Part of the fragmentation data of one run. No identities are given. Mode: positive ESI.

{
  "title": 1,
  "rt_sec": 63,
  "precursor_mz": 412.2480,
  "peakList": [[83.087, 0.08], [100.113, 1.00], [133.068, 0.03], [341.292, 0.04], [359.289, 0.08], [377.306, 0.08], [412.247, 0.98]]
}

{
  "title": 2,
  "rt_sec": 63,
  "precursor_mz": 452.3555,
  "peakList": [[119.086, 0.14], [133.084, 0.07], [173.078, 0.10], [179.183, 0.07], [197.190, 0.23], [239.150, 0.33], [253.131, 0.07], [355.277, 0.07], [399.285, 0.10], [399.324, 0.52], [417.305, 0.17], [417.335, 0.07], [434.330, 0.07], [435.164, 0.21], [435.246, 0.08], [435.304, 0.13], [435.335, 0.62], [452.355, 1.00]]
}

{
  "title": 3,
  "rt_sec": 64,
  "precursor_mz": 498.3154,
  "peakList": [[100.113, 0.13], [102.129, 0.18], [186.224, 0.15], [263.134, 0.06], [279.224, 0.07], [372.965, 0.16], [397.183, 0.06], [398.203, 0.06], [399.209, 0.12], [399.246, 0.10], [417.361, 0.12], [427.365, 0.05], [437.206, 0.08], [438.195, 0.09], [463.322, 0.05], [463.372, 0.07], [481.367, 0.29], [498.320, 1.00]]
}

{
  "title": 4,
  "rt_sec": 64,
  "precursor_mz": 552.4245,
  "peakList": [[274.273, 1.00], [277.215, 0.06], [279.160, 0.07], [355.268, 0.06], [357.284, 0.06], [363.290, 0.07], [421.291, 0.07], [451.156, 0.06], [463.358, 0.13], [481.369, 0.16], [492.311, 0.13], [499.371, 0.13], [499.391, 0.11], [507.234, 0.06], [517.391, 0.76], [534.401, 0.06], [535.396, 0.68], [552.421, 0.84]]
}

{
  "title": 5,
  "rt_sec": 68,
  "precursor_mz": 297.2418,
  "peakList": [[57.074, 0.05], [149.023, 0.77], [150.026, 1.00], [205.086, 0.07], [206.089, 0.18], [224.100, 0.04], [279.232, 0.06], [280.163, 0.53], [297.244, 0.09]]
}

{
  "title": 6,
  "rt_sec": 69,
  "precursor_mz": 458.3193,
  "peakList": [[89.061, 0.05], [119.086, 0.36], [161.133, 0.06], [245.229, 0.08], [263.235, 0.06], [281.250, 0.06], [305.248, 0.05], [338.208, 0.08], [377.339, 0.37], [387.321, 0.20], [387.338, 0.06], [395.343, 0.07], [405.332, 0.48], [423.345, 0.25], [441.227, 1.00], [441.360, 0.42], [449.814, 0.07], [458.318, 0.67]]
}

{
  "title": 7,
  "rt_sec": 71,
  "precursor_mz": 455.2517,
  "peakList": [[59.063, 0.51], [119.085, 0.06], [133.065, 0.03], [377.346, 0.03], [391.362, 0.02], [395.348, 0.03], [401.326, 0.02], [401.343, 0.05], [419.356, 0.06], [437.244, 0.03], [437.362, 0.04], [455.252, 1.00]]
}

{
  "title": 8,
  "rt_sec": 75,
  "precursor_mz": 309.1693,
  "peakList": [[69.039, 0.09], [69.071, 0.09], [131.088, 0.09], [133.064, 1.00], [151.096, 0.09], [152.100, 0.07], [159.118, 0.18], [167.153, 0.07], [179.117, 0.07], [191.174, 0.07], [221.117, 0.08], [231.102, 0.79], [249.103, 0.22], [249.116, 0.29], [253.141, 0.06], [267.153, 0.16], [291.233, 0.09], [292.256, 0.39]]
}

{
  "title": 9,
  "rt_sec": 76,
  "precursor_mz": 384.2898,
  "peakList": [[69.074, 0.05], [88.075, 0.12], [88.113, 1.00], [100.113, 0.08], [133.063, 0.20], [134.068, 0.07], [205.120, 0.06], [250.115, 0.07], [254.191, 0.05], [331.256, 0.14], [346.012, 0.06], [349.267, 0.22], [349.293, 0.12], [349.311, 0.18], [367.196, 0.18], [367.277, 0.14], [367.324, 0.06], [384.287, 0.86]]
}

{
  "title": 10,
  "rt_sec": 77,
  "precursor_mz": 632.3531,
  "peakList": [[100.111, 0.07], [119.087, 0.05], [184.076, 0.06], [469.231, 0.06], [498.168, 0.05], [511.151, 0.04], [527.329, 0.06], [533.240, 0.08], [533.254, 0.06], [542.129, 0.04], [544.332, 0.09], [545.339, 0.75], [570.163, 0.11], [570.270, 0.04], [572.144, 0.04], [572.343, 0.06], [573.167, 0.05], [632.354, 1.00]]
}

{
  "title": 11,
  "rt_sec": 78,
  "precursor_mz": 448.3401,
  "peakList": [[223.052, 0.08], [279.116, 0.04], [319.050, 0.06], [335.174, 0.04], [375.112, 0.16], [431.174, 1.00], [448.342, 1.00]]
}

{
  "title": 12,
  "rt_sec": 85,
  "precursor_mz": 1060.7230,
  "peakList": [[483.246, 0.06], [520.336, 0.09], [521.342, 0.05], [542.321, 1.00], [566.323, 0.06], [592.337, 0.10], [1060.717, 0.67]]
}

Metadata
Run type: pooled QC
Method: positive mode
Title: Metabolomics Workbench ST000673 - GNPS - Lipidomics in (SIDS) Sudden Infant Death Syndrome
